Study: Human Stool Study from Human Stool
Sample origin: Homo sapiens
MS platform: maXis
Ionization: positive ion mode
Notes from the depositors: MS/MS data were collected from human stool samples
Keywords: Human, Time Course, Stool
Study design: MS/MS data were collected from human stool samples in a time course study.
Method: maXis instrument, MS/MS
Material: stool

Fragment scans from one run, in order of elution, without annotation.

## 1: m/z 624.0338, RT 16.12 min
mass/charge	RelativeIntensity [%]
331.953	2
393.968	4
415.972	2
455.986	2
475.991	3
477.987	6
540.005	13
558.016	5
622.030	100
624.030	2

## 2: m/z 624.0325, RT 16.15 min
mass/charge	RelativeIntensity [%]
393.970	5
413.978	2
415.972	2
455.987	3
475.993	3
477.989	5
540.005	15
541.011	2
558.016	6
622.029	100
624.035	3

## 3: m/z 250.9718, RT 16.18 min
mass/charge	RelativeIntensity [%]
89.110	7
98.988	10
111.972	6
113.966	14
115.960	100
116.964	8
117.962	10
131.971	9
133.970	43
134.970	17
145.100	6
174.894	7
190.932	6
204.059	7

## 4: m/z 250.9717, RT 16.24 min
mass/charge	RelativeIntensity [%]
91.057	5
97.990	5
99.987	6
113.962	16
115.961	100
116.964	5
117.998	7
131.974	8
133.970	24
150.940	6
152.945	6
174.997	5
180.141	6
206.916	6

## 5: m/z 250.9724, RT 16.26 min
mass/charge	RelativeIntensity [%]
71.081	12
113.962	15
115.960	100
116.961	18
117.961	15
133.045	11
133.970	48
134.971	18
159.016	12
167.916	21
176.930	12
186.929	14
187.065	11
218.974	12

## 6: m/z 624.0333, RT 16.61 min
mass/charge	RelativeIntensity [%]
331.952	2
351.959	2
393.970	3
413.974	3
415.972	2
455.985	3
475.991	4
477.990	5
540.006	14
558.015	5
622.029	100

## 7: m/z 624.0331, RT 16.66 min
mass/charge	RelativeIntensity [%]
393.969	3
413.976	2
415.974	2
455.984	3
475.993	3
477.990	5
540.006	13
541.006	3
558.014	4
622.029	100
624.036	2

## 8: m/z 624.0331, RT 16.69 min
mass/charge	RelativeIntensity [%]
289.942	2
331.953	2
393.971	4
413.976	4
415.971	3
455.988	4
475.995	4
477.989	7
540.007	14
541.004	2
558.015	6
622.030	100
624.033	3

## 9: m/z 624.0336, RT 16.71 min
mass/charge	RelativeIntensity [%]
393.970	3
413.977	3
455.985	3
475.991	4
477.989	6
540.005	15
541.009	3
558.015	5
622.029	100
624.031	2

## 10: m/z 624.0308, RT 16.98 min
mass/charge	RelativeIntensity [%]
331.952	2
393.970	3
413.976	2
415.971	2
455.987	3
475.994	3
477.989	6
540.006	11
558.016	5
622.029	100
624.028	2

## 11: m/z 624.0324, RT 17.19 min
mass/charge	RelativeIntensity [%]
331.953	2
393.971	3
413.975	2
415.973	3
455.986	2
475.993	4
477.990	4
540.005	12
558.014	5
622.029	100
624.032	3

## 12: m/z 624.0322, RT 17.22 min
mass/charge	RelativeIntensity [%]
393.970	3
413.977	3
415.973	2
455.987	4
475.993	3
477.990	6
540.006	13
558.017	4
622.029	100
624.032	3

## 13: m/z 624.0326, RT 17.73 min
mass/charge	RelativeIntensity [%]
331.954	2
393.969	5
413.978	3
415.972	3
455.986	3
475.994	4
477.989	6
540.005	13
558.016	6
622.029	100
624.036	3

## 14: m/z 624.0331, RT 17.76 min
mass/charge	RelativeIntensity [%]
331.953	2
393.971	4
413.976	2
415.971	2
455.987	3
475.993	2
477.988	5
540.006	14
558.014	5
622.029	100
624.033	2

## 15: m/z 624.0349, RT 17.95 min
mass/charge	RelativeIntensity [%]
393.971	5
413.979	3
415.971	3
475.991	3
477.989	5
540.005	12
541.008	3
558.017	6
622.029	100
624.032	4

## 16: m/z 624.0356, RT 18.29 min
mass/charge	RelativeIntensity [%]
351.961	2
393.969	4
413.978	4
415.972	2
455.986	3
475.992	3
477.989	5
540.005	13
541.007	2
558.013	6
622.029	100
624.034	4

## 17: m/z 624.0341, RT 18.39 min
mass/charge	RelativeIntensity [%]
331.954	2
393.971	4
413.975	3
455.984	3
475.997	3
477.989	5
540.006	14
558.016	6
622.029	100
624.032	4

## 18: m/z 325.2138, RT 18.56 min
mass/charge	RelativeIntensity [%]
95.088	15
103.078	8
108.090	8
135.963	8
149.024	8
149.145	8
162.137	8
210.882	11
230.877	9
238.882	9
239.150	9
250.067	8
285.280	11
325.214	100

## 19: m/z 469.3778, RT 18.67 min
mass/charge	RelativeIntensity [%]
104.972	12
124.129	6
133.093	7
165.181	7
189.008	7
204.022	6
243.187	8
287.173	50
288.176	10
288.956	7
337.164	7
381.251	7
428.157	8
469.378	100

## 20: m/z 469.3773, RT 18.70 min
mass/charge	RelativeIntensity [%]
160.056	9
173.910	10
188.013	11
190.016	11
241.070	8
265.159	9
287.172	59
288.177	10
327.231	14
375.252	9
466.340	9
466.534	10
467.268	8
469.380	100

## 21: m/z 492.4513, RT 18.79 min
mass/charge	RelativeIntensity [%]
99.121	41
121.068	31
124.118	39
214.082	33
225.081	45
273.211	34
309.792	35
321.237	57
327.228	38
381.262	33
430.146	33
449.366	33
453.260	100
490.455	57

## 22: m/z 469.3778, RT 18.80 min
mass/charge	RelativeIntensity [%]
104.972	6
153.017	3
156.980	3
173.845	4
236.092	3
253.942	3
287.173	49
288.175	7
288.200	3
289.173	6
346.191	3
466.529	5
467.568	3
469.376	100

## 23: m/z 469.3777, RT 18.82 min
mass/charge	RelativeIntensity [%]
104.970	5
140.070	14
178.982	4
184.888	4
199.025	6
201.021	5
213.042	5
239.061	5
287.174	54
288.175	6
326.001	4
339.182	5
341.180	6
469.378	100

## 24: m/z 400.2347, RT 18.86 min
mass/charge	RelativeIntensity [%]
109.107	100
125.990	89
141.994	78
170.994	81
178.199	81
193.003	81
197.008	84
223.088	75
227.051	93
231.064	78
253.154	81
291.265	77
301.138	75
322.818	89

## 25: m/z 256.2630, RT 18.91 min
mass/charge	RelativeIntensity [%]
120.084	10
122.048	13
141.979	11
144.134	18
154.013	11
170.117	12
189.124	11
196.115	12
197.092	11
212.235	16
215.900	12
230.892	11
254.190	21
256.264	100

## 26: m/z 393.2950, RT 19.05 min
mass/charge	RelativeIntensity [%]
116.972	16
131.089	15
149.024	100
150.030	20
158.993	16
167.034	25
174.991	26
184.980	18
187.025	16
189.003	19
199.029	19
213.163	17
217.035	16
313.172	17

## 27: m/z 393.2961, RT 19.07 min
mass/charge	RelativeIntensity [%]
116.973	23
131.005	13
149.023	100
150.030	15
158.996	16
167.035	17
170.994	18
171.028	19
173.010	33
174.992	23
189.006	12
191.023	15
213.043	14
391.323	16

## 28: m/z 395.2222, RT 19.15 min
mass/charge	RelativeIntensity [%]
116.983	43
143.001	37
158.995	66
170.995	78
173.010	76
174.990	100
176.988	48
184.985	43
185.010	51
189.005	80
199.025	36
203.021	41
313.167	63
331.178	45

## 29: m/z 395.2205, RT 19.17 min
mass/charge	RelativeIntensity [%]
131.000	30
155.037	30
156.981	27
158.994	44
160.989	26
170.995	40
173.011	43
174.990	100
176.985	32
181.051	25
184.985	27
185.011	35
189.005	66
331.177	24

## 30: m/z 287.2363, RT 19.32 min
mass/charge	RelativeIntensity [%]
115.964	93
176.858	37
192.874	100
204.863	37
210.883	89
215.891	52
217.885	49
220.870	46
228.895	93
230.886	71
233.898	43
235.896	91
251.906	46
287.233	40

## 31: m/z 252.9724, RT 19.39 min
mass/charge	RelativeIntensity [%]
115.964	100
117.959	29
119.953	9
122.918	11
135.974	29
148.016	9
160.051	10
166.923	14
187.008	9
189.870	9
203.002	9
212.889	10
226.900	10
231.886	10

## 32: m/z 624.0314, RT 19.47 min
mass/charge	RelativeIntensity [%]
287.946	2
331.950	3
393.971	5
413.975	4
415.971	3
455.987	4
475.992	5
477.987	6
540.006	15
558.016	5
622.029	100
624.031	3

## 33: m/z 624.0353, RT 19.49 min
mass/charge	RelativeIntensity [%]
331.954	4
351.957	3
393.971	4
413.978	2
415.970	3
455.986	4
475.994	3
477.989	7
540.007	14
558.016	5
622.028	100
624.036	3

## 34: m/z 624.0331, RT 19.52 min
mass/charge	RelativeIntensity [%]
331.954	2
351.961	2
393.970	4
413.975	2
455.986	3
475.991	3
477.989	5
540.007	12
558.018	5
622.030	100
624.036	3

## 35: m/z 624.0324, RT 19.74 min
mass/charge	RelativeIntensity [%]
415.971	3
475.996	3
477.987	5
540.005	11
541.006	2
558.014	4
622.029	100
624.036	2

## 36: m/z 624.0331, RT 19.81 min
mass/charge	RelativeIntensity [%]
331.952	2
393.969	4
413.975	4
415.972	2
455.986	3
475.994	3
477.989	6
540.004	12
541.011	3
558.015	6
622.028	100
624.032	3

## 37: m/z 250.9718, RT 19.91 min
mass/charge	RelativeIntensity [%]
49.911	10
97.993	13
98.988	10
113.962	13
114.961	14
115.960	100
133.970	57
134.019	9
134.978	17
170.956	16
177.920	8
185.890	8
215.897	9
227.899	8

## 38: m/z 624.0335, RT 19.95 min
mass/charge	RelativeIntensity [%]
331.952	2
393.971	3
415.970	2
455.986	3
475.990	3
477.990	5
540.004	14
558.016	4
622.029	100
624.033	3

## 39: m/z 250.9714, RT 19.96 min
mass/charge	RelativeIntensity [%]
47.067	6
48.033	5
97.994	5
115.960	100
116.958	10
117.960	10
131.978	9
133.971	36
134.970	7
156.889	6
170.956	7
190.869	5
203.940	11
221.097	5

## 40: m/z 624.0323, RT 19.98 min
mass/charge	RelativeIntensity [%]
331.954	3
393.970	3
455.988	3
475.996	3
477.987	5
540.004	14
558.017	5
622.029	100
624.035	4
